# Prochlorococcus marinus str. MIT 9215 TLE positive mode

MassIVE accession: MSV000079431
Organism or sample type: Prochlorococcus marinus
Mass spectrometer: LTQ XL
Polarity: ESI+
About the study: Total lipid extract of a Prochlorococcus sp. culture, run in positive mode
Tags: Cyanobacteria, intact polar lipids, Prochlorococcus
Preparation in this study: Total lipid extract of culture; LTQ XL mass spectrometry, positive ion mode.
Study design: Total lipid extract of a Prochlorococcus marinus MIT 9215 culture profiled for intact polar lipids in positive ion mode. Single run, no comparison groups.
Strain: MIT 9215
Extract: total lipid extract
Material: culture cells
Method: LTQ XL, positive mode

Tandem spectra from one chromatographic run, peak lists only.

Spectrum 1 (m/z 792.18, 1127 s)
m/z:
301.3617 327.2580 375.2560 437.1438 463.2794 473.5414 489.1248 493.4516 511.2781 515.3450 534.1859 535.7717 537.4250 563.4478 564.2307 575.7159 583.5213 587.6387 603.6422 627.5567 635.3890 639.1647 675.0066 676.2806 700.9588 708.7252 719.5759 720.4987 731.8170 745.0536 745.7703 748.7946 760.5564 773.3969 774.3457 775.5606
height:
78 18 36 30 83 23 17 17 25 91 24 42 63 16 14 15 19 14 25 16 19 21 13 17 19 17 100 29 18 15 27 23 19 69 66 85

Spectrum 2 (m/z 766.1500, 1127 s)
m/z:
467.4328 549.6292 551.3398 575.4743 576.5142 577.5598 704.4112 705.6534 745.1857 746.8124 747.5576 748.6675 749.3581
height:
4 3 3 33 14 100 2 2 3 25 8 17 11

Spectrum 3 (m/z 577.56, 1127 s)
m/z:
163.0797 173.1964 177.2057 186.9934 192.2316 221.1782 223.2356 238.9745 248.2827 251.1359 266.2611 297.3183 375.3113 485.7300 503.3997 521.6154
height:
74 11 29 25 21 100 17 99 23 11 18 28 21 25 24 24

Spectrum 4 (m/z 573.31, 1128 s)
m/z:
165.0102 173.0937 175.1071 177.0574 191.0201 193.0514 209.0288 211.1738 221.1092 235.1397 247.3096 252.9572 255.2184 265.1984 271.0494 273.2962 279.1649 289.3163 291.2876 299.1265 309.1343 315.2811 317.2344 323.2153 335.1671 343.2408 359.2087 378.9484 403.2931 441.3147 447.2087 467.1391 485.3509 529.2590 555.2097
height:
6 2 4 8 5 3 3 4 7 11 11 5 9 4 2 5 3 3 100 3 4 5 6 4 20 4 10 3 7 2 51 4 14 18 2

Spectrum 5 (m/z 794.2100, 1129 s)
m/z:
419.3983 577.6259 603.5290 604.5535 758.4914 774.9614 776.1149
height:
2 7 12 100 3 6 46

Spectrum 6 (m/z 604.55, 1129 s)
m/z:
177.1865 179.0189 181.1635 199.1679 205.1361 219.0698 247.2349 248.2566 261.0972 265.2725 266.2827 303.1268 321.3967 322.3326 344.2939 386.7324 494.5999 512.3954 529.5040 530.5293
height:
11 5 6 7 4 6 41 8 4 100 88 4 28 42 2 4 6 5 6 27

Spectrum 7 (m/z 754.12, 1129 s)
m/z:
440.6855 469.4010 470.3921 480.3789 481.3365 483.2401 499.5887 523.0714 525.2539 526.1198 527.4284 535.6514 563.5794 564.5759 591.5844 608.1977 614.3863 623.3693 627.5671 639.7406 641.3253 653.2468 679.3705 693.5556 694.7700 695.5779 708.8976 717.9107 721.1307 722.2484 725.3279 735.0881 736.0822 736.7628 738.8138 742.4915
height:
4 79 9 3 6 4 4 3 6 5 29 5 10 100 4 5 4 3 3 5 6 5 3 10 11 9 4 7 11 5 7 10 28 7 6 5

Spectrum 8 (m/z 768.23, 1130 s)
m/z:
577.5837 578.5364 747.8146 748.9285 750.0890
height:
53 100 3 30 38

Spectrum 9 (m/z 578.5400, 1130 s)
m/z:
163.1966 165.0517 165.8526 177.1696 201.0231 221.0112 239.2134 240.0049 247.2200 248.2600 251.2703 257.1224 265.3329 266.3138 283.2261 293.1234 321.2677 322.2265 340.3082 362.2162 503.5471 504.5363 524.5853
height:
5 5 4 3 5 9 23 4 28 4 5 3 100 46 3 3 19 11 9 2 12 3 3

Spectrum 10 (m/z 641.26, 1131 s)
m/z:
537.2246 538.2612 597.3252 613.2354 614.2236
height:
11 3 2 100 28

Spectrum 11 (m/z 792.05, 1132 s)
m/z:
435.3180 493.5392 502.6915 507.4186 509.2375 510.1101 517.3371 527.4708 535.4961 537.4348 538.4149 549.3342 575.6279 577.6204 602.6574 637.5768 665.0923 697.5253 711.1133 717.5370 730.2141 731.4433 732.3216 733.2309 744.5148 745.4645 747.3174 759.3173 760.4426 762.7045 771.4711 772.4357 773.4802 774.6254 775.5034 782.0097
height:
24 39 16 19 45 23 17 15 24 26 18 24 54 26 44 20 17 17 22 25 16 33 18 15 26 69 33 22 20 30 28 45 100 58 30 32

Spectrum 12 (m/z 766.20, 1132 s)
m/z:
549.4811 575.5405 576.5798 577.5562 730.5113 746.0255 746.9866 748.0305 749.2736
height:
3 26 71 100 2 2 15 35 15

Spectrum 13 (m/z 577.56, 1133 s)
m/z:
163.1539 164.1858 209.2649 237.2550 238.0823 239.1747 247.2909 265.3251 321.2263 322.3828 324.1669 460.0490 502.5585
height:
4 3 4 14 9 35 18 100 26 8 5 11 8

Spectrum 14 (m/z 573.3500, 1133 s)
m/z:
165.1185 173.1767 175.0714 177.0183 191.0540 209.0914 211.0759 219.0451 221.1203 235.1685 247.2501 254.9898 261.2470 265.0396 273.2708 279.0689 289.2750 291.2220 299.1903 305.1791 309.1580 315.2445 317.2391 323.1409 335.1995 359.2280 379.0363 403.2192 447.3005 467.1620 485.3038 529.3969
height:
4 4 5 8 6 3 3 2 4 9 11 11 2 7 4 6 4 100 2 2 3 2 10 6 22 14 4 5 49 3 16 15

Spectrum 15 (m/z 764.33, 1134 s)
m/z:
423.4908 452.3134 465.1534 486.2834 497.2841 506.5095 507.4026 509.4647 521.5521 537.5604 540.4651 547.5224 549.6226 566.9388 568.7234 575.5910 577.3486 582.9517 591.6157 638.8081 663.5745 664.3693 673.6945 679.4474 685.4683 692.4537 703.5814 704.3521 706.5851 726.6469 732.5578 745.3126 746.3054 747.0660 750.0429 762.4839
height:
3 4 3 3 4 4 5 7 4 3 3 7 7 4 3 100 4 4 11 8 9 5 4 5 4 4 8 4 11 3 4 15 17 35 4 4

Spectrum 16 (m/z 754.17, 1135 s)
m/z:
467.4897 468.3915 469.4468 470.3489 479.3969 483.3466 485.3721 495.8240 497.4088 498.5650 524.3405 527.4843 535.5656 550.3348 564.6971 584.5871 591.7180 593.2430 613.6789 636.5546 639.5078 675.1245 692.5438 693.5234 695.6349 703.4399 707.8513 710.6547 714.4858 716.4649 721.3987 730.8901 734.6591 735.5572 736.5377 743.9379
height:
19 15 100 24 11 14 11 10 15 13 11 38 11 9 32 9 15 10 20 9 10 9 17 22 17 9 10 33 19 12 34 18 35 47 25 11

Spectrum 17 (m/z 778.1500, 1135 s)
m/z:
495.3485 499.3173 513.3996 547.2549 563.4693 566.3569 603.6056 604.6981 605.6379 612.2000 614.5444 621.8226 650.5214 709.3113 716.8088 717.5781 720.4694 721.4770 722.3998 731.5259 733.3785 734.4932 735.5394 741.1749 745.4255 746.3365 751.0633 758.6633 759.5005 760.3283 761.4148 762.4684 763.2368 764.6390 765.3826 769.0509
height:
16 14 13 31 31 15 13 20 100 13 16 13 19 25 25 48 22 12 13 27 14 18 22 18 42 25 16 61 99 66 20 18 18 32 13 25

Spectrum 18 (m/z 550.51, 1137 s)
m/z:
150.0363 152.9788 165.2150 167.0525 177.1276 188.0074 219.1978 221.2231 237.1629 238.1208 239.0941 240.1690 266.2244 277.3157 293.2141 294.1310 295.1448 363.3218 476.5275 533.5228
height:
9 28 14 10 5 20 18 4 100 57 28 17 14 7 8 36 25 9 11 24

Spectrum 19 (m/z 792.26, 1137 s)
m/z:
327.2130 361.3253 435.2260 437.3143 463.3814 489.3193 509.3851 513.5034 515.3801 534.5263 537.4387 539.4808 559.2505 591.4722 597.1802 599.3533 603.5162 619.6003 637.2629 639.5646 693.4198 713.1124 717.1935 718.0252 719.0576 719.6824 731.6486 735.5416 744.6444 748.3566 760.9422 765.3178 772.8782 773.7214 775.2238 784.8068
height:
11 13 25 18 40 12 15 12 26 10 70 12 12 11 11 10 100 10 12 13 10 11 11 36 15 16 10 13 10 17 11 13 20 48 40 15

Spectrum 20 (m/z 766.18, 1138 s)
m/z:
493.5174 509.3752 547.5644 548.5820 549.5135 575.5056 576.5074 577.6129 647.6964 687.6324 693.4553 746.0233 747.1506 748.1985 749.1143
height:
2 2 4 3 14 91 100 61 2 3 3 8 73 27 7

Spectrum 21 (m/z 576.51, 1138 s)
m/z:
160.1150 165.1647 166.2021 173.0830 179.1784 187.1432 191.0027 203.2195 205.1352 209.1833 219.2202 235.2263 236.2765 237.1924 238.1013 247.1922 248.1204 263.2638 265.2745 266.2443 293.3059 311.2681 321.3583 322.3470 323.0253 348.2813 503.7389 519.5124 520.7343 522.3489 547.3724 557.4407
height:
11 11 6 9 4 4 5 12 10 8 25 2 13 92 47 27 32 3 100 42 10 5 27 33 5 15 10 9 5 8 7 7

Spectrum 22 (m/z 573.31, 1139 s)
m/z:
162.9093 165.0643 173.0066 175.0973 177.0567 191.0423 193.1380 199.1303 209.0169 217.1678 221.1697 235.1123 247.2862 253.0409 255.1430 261.1684 265.1128 273.2519 279.2353 289.3551 291.2775 299.2639 309.0984 315.2635 317.2144 323.2221 335.2384 343.2612 353.2747 359.2776 379.1170 403.2834 441.3905 447.2015 485.3016 529.3043
height:
2 6 2 6 11 5 2 2 4 3 6 14 11 4 11 4 6 6 4 4 100 2 6 4 9 7 19 3 3 11 5 5 3 53 16 18

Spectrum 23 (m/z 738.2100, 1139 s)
m/z:
235.1272 291.1215 335.2360 469.3713 547.6456 548.5313 549.5739 565.6105 640.4658 664.3646 677.5739 705.2350 706.2840 719.0966 720.0944 721.2488
height:
3 4 3 3 13 100 12 2 2 2 2 2 2 10 54 4

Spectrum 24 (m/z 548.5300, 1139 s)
m/z:
149.9849 152.9726 164.1273 173.1602 174.1715 187.0990 191.1245 215.2594 216.9534 219.1861 220.0993 233.0474 234.2310 239.0291 257.0976 258.2762 340.2269 345.2283 360.2374 456.3947 473.2070 474.5403
height:
9 6 5 6 14 5 8 7 11 100 28 3 16 5 5 8 5 12 7 9 3 67

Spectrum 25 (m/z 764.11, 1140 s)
m/z:
409.4041 435.2758 437.3494 487.2159 491.4326 506.2168 509.1612 510.0795 511.2237 514.3536 533.1232 547.5042 548.4009 549.5279 574.9012 575.6232 577.5774 591.6097 602.4897 650.3624 662.4321 663.4854 664.5121 678.4881 689.3281 691.5233 703.2726 704.0855 717.6268 719.5363 728.5547 732.3151 744.5000 745.6694 746.5518 747.3043
height:
6 12 8 6 6 16 22 9 7 6 9 51 12 8 7 100 18 9 17 9 9 27 12 7 11 12 7 6 9 15 7 14 23 57 35 37

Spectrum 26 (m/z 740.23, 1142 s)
m/z:
549.4600 550.4778 720.4638 721.2776 722.0843
height:
17 100 4 6 30

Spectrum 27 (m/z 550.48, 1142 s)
m/z:
152.8613 163.0622 163.8662 166.1328 171.1570 195.1231 219.1086 220.2009 221.2246 223.0911 238.2279 239.2414 247.1114 258.2373 265.2206 266.2599 277.2839 292.7049 309.3387 313.3261 359.7327 377.7292 475.5789 493.5495
height:
4 6 4 9 5 4 61 14 2 7 80 100 3 5 3 6 8 9 4 9 5 10 12 27

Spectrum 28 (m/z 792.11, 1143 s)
m/z:
385.2653 435.2626 436.2955 463.4102 487.3505 493.3808 509.4545 515.2242 519.5109 534.1985 535.1088 537.2427 539.4074 549.5473 552.5350 575.5329 578.3121 603.4178 616.3210 627.4729 661.6278 703.7005 718.5795 719.5367 732.5992 733.5071 745.5240 746.6453 747.5342 759.7191 760.5193 762.5846 772.5811 773.7993 774.8615 775.7368
height:
7 6 7 16 7 8 17 12 7 11 10 40 12 10 13 100 7 17 8 10 7 7 16 11 27 9 10 12 13 7 8 15 8 24 32 28

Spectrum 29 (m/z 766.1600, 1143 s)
m/z:
509.3621 547.5148 548.8045 549.5281 550.6248 575.5568 576.5495 577.6166 729.0829 730.3841 745.9174 747.1105 748.1235 749.3583
height:
3 9 6 16 2 97 100 11 2 4 4 61 39 3

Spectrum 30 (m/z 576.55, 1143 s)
m/z:
164.1369 177.0979 181.0569 191.1464 201.0899 202.9633 219.2331 220.1470 237.2219 247.0809 257.2216 265.2760 266.1631 285.2678 317.2067 339.2839 403.3723 483.5720 497.7532 501.4572 502.5262 519.4058 539.7816
height:
2 4 8 2 5 4 18 8 100 11 3 70 16 11 4 4 3 13 7 12 22 4 10
